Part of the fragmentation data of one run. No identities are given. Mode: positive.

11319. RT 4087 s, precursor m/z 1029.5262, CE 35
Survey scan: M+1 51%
353.5693 578 | 687.3710 999 |
968.2557 694 | 995.3239 447

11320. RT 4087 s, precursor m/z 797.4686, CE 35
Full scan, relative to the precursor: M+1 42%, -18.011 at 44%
281.2187 62 | 365.2244 77 |
383.3713 60 | 405.4042 89 |
423.4133 874 | 439.4081 38 |
441.3077 705 | 581.3283 490 |
598.7739 53 | 599.4012 999 |
617.1028 145 | 621.5030 41 |
779.7073 48

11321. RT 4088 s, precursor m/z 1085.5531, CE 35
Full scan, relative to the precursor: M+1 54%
461.7732 367 | 480.1904 242 |
520.2531 495 | 587.6533 967 |
599.1561 683 | 629.7818 289 |
675.6082 826 | 690.3987 671 |
713.5803 368 | 784.7291 242 |
898.2166 356 | 948.5587 934 |
951.5018 376 | 994.3590 943 |
999.2400 999 | 1022.3396 388 |
1066.7827 164

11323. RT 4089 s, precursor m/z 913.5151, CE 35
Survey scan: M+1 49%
423.1422 999 | 549.5718 553 |
581.7780 849 | 838.8708 288

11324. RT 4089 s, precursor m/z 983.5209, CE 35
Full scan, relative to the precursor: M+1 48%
524.2805 999 | 675.4624 682 |
690.0580 409 | 741.7352 369

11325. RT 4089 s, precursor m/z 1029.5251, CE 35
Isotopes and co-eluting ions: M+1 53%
849.7205 242 | 988.7773 335 |
995.2393 999 | 1015.1875 989

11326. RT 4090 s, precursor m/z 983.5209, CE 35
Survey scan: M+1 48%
420.1686 858 | 507.9826 214 |
555.8848 126 | 838.6460 425 |
864.7335 999 | 911.9375 692 |
912.8729 699 | 959.7766 482 |
963.7588 486

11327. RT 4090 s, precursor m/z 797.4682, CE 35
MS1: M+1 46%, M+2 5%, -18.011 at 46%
335.3270 35 | 383.4642 26 |
403.2554 23 | 405.3676 176 |
419.3344 24 | 423.3179 974 |
441.3764 743 | 447.6835 111 |
476.3567 25 | 581.3906 518 |
598.4440 54 | 599.3664 999 |
601.0923 30 | 617.0267 474 |
629.5532 54 | 635.1392 34 |
695.8813 83 | 779.4003 60

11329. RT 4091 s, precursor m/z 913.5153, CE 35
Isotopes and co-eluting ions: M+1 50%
423.4756 710 | 502.8326 146 |
510.2101 597 | 542.1388 999 |
552.7981 703 | 699.3914 443 |
730.4841 494

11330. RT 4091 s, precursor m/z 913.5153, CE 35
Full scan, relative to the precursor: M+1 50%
490.5262 136 | 587.8389 578 |
600.4702 216 | 625.4280 521 |
763.2698 999 | 764.3142 679

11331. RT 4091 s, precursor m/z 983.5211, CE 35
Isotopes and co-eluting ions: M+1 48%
274.9830 177 | 495.3068 427 |
615.4763 110 | 633.5023 411 |
675.4939 999 | 736.2067 537 |
849.4917 157 | 885.2664 202 |
887.9258 127

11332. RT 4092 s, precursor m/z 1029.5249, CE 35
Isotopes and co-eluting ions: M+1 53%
528.5349 492 | 687.5159 389 |
849.2706 170 | 995.2104 999 |
1013.2227 252

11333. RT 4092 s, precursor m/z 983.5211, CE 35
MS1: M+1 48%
667.4221 875 | 838.7819 638 |
866.1389 209 | 885.2012 702 |
911.1654 999 | 966.8291 931

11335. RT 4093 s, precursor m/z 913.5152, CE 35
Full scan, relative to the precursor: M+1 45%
281.8681 410 | 617.4514 999 |
837.2729 625

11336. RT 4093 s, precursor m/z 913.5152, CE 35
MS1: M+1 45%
667.5809 313 | 733.8870 999 |
767.7203 292 | 841.2480 210 |
860.9582 285

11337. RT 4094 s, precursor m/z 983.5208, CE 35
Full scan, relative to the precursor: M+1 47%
347.1545 200 | 488.0794 422 |
523.0828 999 | 617.2642 113 |
769.2785 234 | 894.0762 235 |
939.5168 447 | 954.8375 673 |
961.5730 102

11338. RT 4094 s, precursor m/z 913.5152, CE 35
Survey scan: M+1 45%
561.9430 291 | 871.5244 999

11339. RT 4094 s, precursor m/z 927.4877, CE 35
354.3367 233 | 421.4069 242 |
439.1493 209 | 457.4348 82 |
477.9409 82 | 511.3475 241 |
531.6848 250 | 597.4390 999 |
614.4771 812 | 615.1308 212 |
632.6120 840 | 767.6105 257 |
768.7053 232 | 795.2121 160 |
909.6935 294

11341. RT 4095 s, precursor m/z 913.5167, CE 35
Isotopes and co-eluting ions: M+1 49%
415.8265 132 | 621.2756 833 |
697.2283 147 | 783.5098 328 |
896.0408 290 | 896.7338 999

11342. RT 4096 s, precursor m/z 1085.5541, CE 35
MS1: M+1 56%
497.4180 594 | 691.8662 304 |
801.6421 248 | 802.4712 567 |
852.5365 999 | 876.0824 192 |
1050.6277 492

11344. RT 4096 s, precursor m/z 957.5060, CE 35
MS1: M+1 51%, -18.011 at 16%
313.2164 751 | 404.7636 107 |
421.2667 98 | 439.3978 68 |
596.9832 999 | 613.7951 144 |
617.6093 354 | 820.5961 69 |
883.8158 684 | 895.9168 667

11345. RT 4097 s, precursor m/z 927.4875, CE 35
558.3502 949 | 581.5925 409 |
679.3666 464 | 790.3989 999 |
841.5236 943 | 853.4806 844 |
895.6047 382 | 909.3663 386 |
910.5530 681

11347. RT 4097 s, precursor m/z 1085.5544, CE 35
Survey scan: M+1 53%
630.5371 584 | 637.0131 871 |
882.1014 210 | 917.7395 999 |
970.6224 642 | 1042.6411 535

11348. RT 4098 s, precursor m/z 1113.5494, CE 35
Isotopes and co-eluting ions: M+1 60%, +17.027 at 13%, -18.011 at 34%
368.5131 999

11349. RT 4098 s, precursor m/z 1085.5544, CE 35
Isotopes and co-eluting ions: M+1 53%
449.3486 420 | 692.6941 278 |
855.4988 942 | 911.4711 999

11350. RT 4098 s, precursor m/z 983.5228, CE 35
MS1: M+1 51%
500.1869 612 | 634.9304 499 |
825.1412 999 | 918.6763 507

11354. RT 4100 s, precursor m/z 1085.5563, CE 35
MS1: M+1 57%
407.1045 248 | 725.2799 464 |
727.5469 324 | 917.9773 999 |
1032.7651 251 | 1042.2946 286

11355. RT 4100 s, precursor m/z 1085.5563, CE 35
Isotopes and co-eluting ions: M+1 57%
693.4863 696 | 853.5070 303 |
856.5378 296 | 905.4323 999 |
997.3352 704 | 1001.5059 150 |
1005.3485 492

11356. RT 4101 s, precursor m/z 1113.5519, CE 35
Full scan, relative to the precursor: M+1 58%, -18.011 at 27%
621.1257 151 | 999.5557 999

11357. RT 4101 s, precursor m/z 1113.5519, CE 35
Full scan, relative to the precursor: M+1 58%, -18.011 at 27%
611.1529 999

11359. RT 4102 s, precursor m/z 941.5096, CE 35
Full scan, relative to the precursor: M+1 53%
323.1385 130 | 339.1041 280 |
421.1857 145 | 436.0060 52 |
439.4129 586 | 524.5211 50 |
561.3641 129 | 597.5444 999 |
603.2844 79 | 615.0814 557 |
689.0264 51 | 707.1925 153 |
763.0667 45 | 795.2433 196 |
870.5912 65 | 872.9726 99

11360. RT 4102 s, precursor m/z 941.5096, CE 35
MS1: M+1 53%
421.3256 178 | 439.3323 389 |
456.9728 75 | 579.2668 25 |
597.3245 598 | 603.0427 162 |
614.9991 374 | 632.8760 93 |
760.9977 29 | 765.1083 28 |
779.0977 88 | 795.1689 999 |
796.1368 22 | 923.0649 50

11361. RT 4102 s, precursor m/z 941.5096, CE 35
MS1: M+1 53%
247.7308 367 | 308.9901 943 |
448.2263 198 | 617.1290 715 |
925.2260 999

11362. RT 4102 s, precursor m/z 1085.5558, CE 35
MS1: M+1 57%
566.8252 999 | 606.6754 821

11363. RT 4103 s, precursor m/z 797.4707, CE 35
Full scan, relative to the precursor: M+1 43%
261.3181 138 | 338.7289 186 |
351.3277 87 | 376.9648 120 |
383.9996 52 | 424.4738 278 |
440.5026 170 | 441.4241 197 |
442.4683 146 | 564.2805 121 |
581.1229 108 | 582.7193 56 |
598.4592 92 | 599.4435 418 |
600.4755 999 | 618.2672 91 |
635.6965 44 | 780.2728 125

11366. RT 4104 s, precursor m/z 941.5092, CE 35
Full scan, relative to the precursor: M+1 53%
409.4434 28 | 421.3314 140 |
439.2830 379 | 456.9379 75 |
579.3757 28 | 596.7877 32 |
597.4197 496 | 603.1159 105 |
614.9767 417 | 633.1049 69 |
724.7593 23 | 761.1492 27 |
765.1604 23 | 779.1076 119 |
795.1489 999 | 796.2971 47 |
922.7283 55

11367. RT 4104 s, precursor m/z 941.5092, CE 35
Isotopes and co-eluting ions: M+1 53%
490.5014 320 | 573.6527 527 |
599.3415 999 | 601.1355 341 |
604.0548 196 | 617.2538 308 |
726.2602 172 | 729.4462 263 |
884.5076 127

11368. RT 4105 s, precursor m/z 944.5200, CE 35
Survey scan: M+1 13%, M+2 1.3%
471.6712 999 | 533.2289 450

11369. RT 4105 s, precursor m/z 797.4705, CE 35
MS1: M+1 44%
406.4401 35 | 422.4591 41 |
423.2548 223 | 424.3730 219 |
441.3143 183 | 442.2840 417 |
460.1300 22 | 582.3701 177 |
599.4587 370 | 600.4013 999 |
618.1521 255 | 621.9814 23 |
780.1227 47

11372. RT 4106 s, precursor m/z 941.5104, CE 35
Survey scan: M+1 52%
309.0326 125 | 321.3104 111 |
339.1162 63 | 339.8897 174 |
366.2446 77 | 422.3739 85 |
456.8058 73 | 458.4207 100 |
485.4479 201 | 597.3931 841 |
598.3073 976 | 602.9531 174 |
614.8992 708 | 616.3958 69 |
776.3984 215 | 795.4402 999 |
796.2950 625 | 924.5472 59

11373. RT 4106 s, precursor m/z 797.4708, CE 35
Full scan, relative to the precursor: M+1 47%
405.3509 32 | 406.4760 30 |
422.3559 20 | 423.3815 115 |
424.2779 453 | 441.3565 323 |
442.3925 450 | 459.4164 34 |
581.5676 81 | 582.3575 138 |
599.3953 565 | 600.4045 999 |
601.7830 22 | 617.2454 102 |
617.9958 95 | 635.4107 26

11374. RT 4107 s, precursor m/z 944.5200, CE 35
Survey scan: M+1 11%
261.1292 999 | 368.2044 369 |
424.0591 397 | 439.3757 637 |
484.7836 371 | 614.1582 473 |
724.4172 441 | 786.9175 466

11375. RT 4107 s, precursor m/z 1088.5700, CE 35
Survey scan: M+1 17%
342.2424 223 | 443.4649 999 |
746.1866 464

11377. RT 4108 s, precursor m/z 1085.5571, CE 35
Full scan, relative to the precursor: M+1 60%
451.4836 999 | 588.4927 804

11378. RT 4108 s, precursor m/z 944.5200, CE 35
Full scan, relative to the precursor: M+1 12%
269.5916 999 | 798.3796 658 |
872.3392 541

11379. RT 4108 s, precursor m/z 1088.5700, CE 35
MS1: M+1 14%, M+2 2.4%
705.6511 348 | 745.4797 999 |
896.0417 675

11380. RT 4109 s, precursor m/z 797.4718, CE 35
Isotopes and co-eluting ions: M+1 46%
258.2857 35 | 405.3608 35 |
423.3898 241 | 424.3743 276 |
425.3047 190 | 441.5387 344 |
442.3111 399 | 443.3555 401 |
581.5031 46 | 582.4742 72 |
583.5358 342 | 599.3281 239 |
600.3193 569 | 601.3389 999 |
617.5717 58 | 618.4773 109 |
619.4555 75 | 637.4663 28

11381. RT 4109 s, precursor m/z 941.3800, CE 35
301.0119 999 | 729.3754 592

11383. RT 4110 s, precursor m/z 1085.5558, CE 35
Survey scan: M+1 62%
519.2595 456 | 695.2327 974 |
1031.8527 999

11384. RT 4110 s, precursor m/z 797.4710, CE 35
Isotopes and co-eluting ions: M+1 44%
365.2342 34 | 383.2526 21 |
405.3046 63 | 423.3377 416 |
441.3140 502 | 581.3656 183 |
599.2563 999 | 617.0521 158

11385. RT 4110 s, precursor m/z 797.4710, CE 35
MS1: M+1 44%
364.8199 25 | 405.0954 48 |
407.3625 55 | 423.3544 102 |
425.4818 261 | 439.2834 34 |
441.3655 340 | 442.3776 251 |
443.3268 358 | 459.3820 28 |
582.5344 32 | 583.5103 149 |
599.3590 232 | 600.4044 345 |
601.3907 999 | 618.1553 87 |
618.9763 123 | 636.9099 41

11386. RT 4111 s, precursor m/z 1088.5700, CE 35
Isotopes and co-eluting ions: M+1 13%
307.4520 999 | 507.6119 248 |
526.6841 468

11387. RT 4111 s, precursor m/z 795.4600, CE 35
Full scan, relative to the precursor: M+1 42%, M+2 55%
283.2850 32 | 285.1675 21 |
379.0935 23 | 403.3665 37 |
421.2051 121 | 439.3577 669 |
597.2295 999 | 608.7950 54 |
615.0504 153

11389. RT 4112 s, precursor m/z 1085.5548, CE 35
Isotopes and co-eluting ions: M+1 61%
331.0051 999 | 408.4190 424

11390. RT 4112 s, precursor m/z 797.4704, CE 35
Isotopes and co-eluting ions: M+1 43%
351.1330 21 | 365.3028 39 |
383.2719 24 | 405.3013 58 |
423.2881 408 | 441.3284 660 |
581.3687 225 | 599.2485 999 |
616.4277 24 | 617.0922 160

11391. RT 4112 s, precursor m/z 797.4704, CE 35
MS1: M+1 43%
249.2605 37 | 311.1858 26 |
339.2466 25 | 405.4784 34 |
423.4379 290 | 424.3814 264 |
425.4437 394 | 441.4562 225 |
443.5165 349 | 581.1742 43 |
582.4174 87 | 583.4457 262 |
599.4874 136 | 600.3405 270 |
601.3978 999 | 618.7155 102 |
619.3747 116 | 703.5442 23

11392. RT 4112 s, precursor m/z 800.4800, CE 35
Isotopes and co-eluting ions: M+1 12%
384.3976 128 | 423.7169 192 |
424.3475 471 | 425.3227 295 |
426.3462 218 | 441.4668 159 |
442.3608 577 | 443.2189 278 |
444.3754 542 | 581.1436 114 |
582.2684 135 | 584.4700 303 |
599.5062 117 | 600.3677 667 |
601.4215 341 | 602.3914 999 |
619.2669 142 | 620.2108 139

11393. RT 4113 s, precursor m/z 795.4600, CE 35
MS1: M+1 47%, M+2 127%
206.7975 42 | 313.1410 32 |
338.9857 77 | 381.2046 65 |
421.4246 306 | 431.1701 20 |
439.3721 474 | 549.6757 30 |
579.5904 219 | 597.3309 999 |
597.9338 38 | 614.8807 179 |
632.8801 32

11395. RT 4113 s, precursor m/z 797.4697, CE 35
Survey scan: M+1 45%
365.2861 36 | 405.3205 75 |
423.3035 443 | 441.2573 530 |
581.3459 201 | 599.2762 999 |
616.9962 178 | 634.8791 29

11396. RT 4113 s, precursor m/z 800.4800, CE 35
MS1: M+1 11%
407.1077 97 | 414.2249 47 |
423.2621 140 | 424.3682 319 |
425.4277 124 | 441.3685 57 |
442.2545 164 | 443.2581 183 |
444.3687 398 | 584.4756 107 |
600.2673 467 | 601.3367 544 |
602.3406 999 | 618.4881 123 |
619.3660 119 | 620.3388 190 |
636.0933 87 | 638.0836 53

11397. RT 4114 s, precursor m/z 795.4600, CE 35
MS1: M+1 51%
439.3068 864 | 497.1049 144 |
579.5018 292 | 597.4956 999 |
614.8718 539

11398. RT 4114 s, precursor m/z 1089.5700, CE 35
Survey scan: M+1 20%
384.5441 999 | 1017.4971 401

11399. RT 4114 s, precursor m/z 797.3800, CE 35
365.3713 20 | 405.3436 63 |
422.8555 53 | 423.4627 438 |
441.2827 566 | 581.3528 192 |
599.2764 999 | 616.4147 21 |
617.0831 148

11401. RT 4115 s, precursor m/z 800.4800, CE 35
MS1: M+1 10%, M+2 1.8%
407.8940 206 | 423.3405 214 |
424.3596 391 | 425.4384 414 |
441.3760 341 | 442.4030 304 |
443.2022 337 | 444.4218 277 |
566.4260 98 | 583.6863 228 |
584.5859 95 | 599.3787 178 |
600.4403 704 | 601.4415 999 |
602.3638 764 | 618.2022 297 |
619.3052 164 | 620.1183 221

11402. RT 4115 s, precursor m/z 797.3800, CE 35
350.9731 20 | 365.3212 24 |
383.3672 24 | 405.3226 78 |
423.4164 442 | 441.3618 633 |
581.2676 183 | 599.2674 999 |
616.9995 181

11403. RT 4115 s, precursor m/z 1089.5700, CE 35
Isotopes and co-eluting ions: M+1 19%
507.2883 426 | 525.8833 999 |
548.4463 994

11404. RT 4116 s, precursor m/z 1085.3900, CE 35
849.3821 999

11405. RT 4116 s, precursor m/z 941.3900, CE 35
541.4115 999

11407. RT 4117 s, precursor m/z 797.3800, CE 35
365.3639 34 | 405.4456 73 |
423.3846 478 | 441.2243 615 |
581.3430 261 | 599.3426 999 |
617.0804 156

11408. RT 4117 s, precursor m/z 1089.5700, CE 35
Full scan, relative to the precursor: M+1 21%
507.4037 999

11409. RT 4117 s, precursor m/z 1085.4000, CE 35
741.5251 999

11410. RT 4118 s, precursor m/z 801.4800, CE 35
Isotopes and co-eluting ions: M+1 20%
323.9765 142 | 369.4162 262 |
379.3931 215 | 406.1932 147 |
407.4506 230 | 409.1439 96 |
424.3690 456 | 426.1928 750 |
443.3925 383 | 513.7211 88 |
582.4507 299 | 584.5970 112 |
600.2368 380 | 601.6763 888 |
602.6679 999 | 603.3270 386 |
619.4692 341 | 620.8788 262

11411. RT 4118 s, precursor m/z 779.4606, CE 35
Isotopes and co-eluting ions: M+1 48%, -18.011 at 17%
599.4330 999

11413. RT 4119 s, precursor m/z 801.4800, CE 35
323.8572 368 | 340.0464 279 |
372.2795 418 | 407.8193 720 |
424.5116 281 | 425.4834 511 |
442.0637 999 | 442.9830 202 |
580.4388 168 | 585.5739 462 |
599.2305 352 | 601.1520 876 |
602.6848 746 | 603.4991 195 |
619.4200 342 | 639.4216 169 |
733.2374 235 | 782.9421 184

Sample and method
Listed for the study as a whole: food metagenome, blank sample
MS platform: LTQ-FT (Thermo Fisher Scientific)
This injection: organism: food metagenome; food: Tofu
Project: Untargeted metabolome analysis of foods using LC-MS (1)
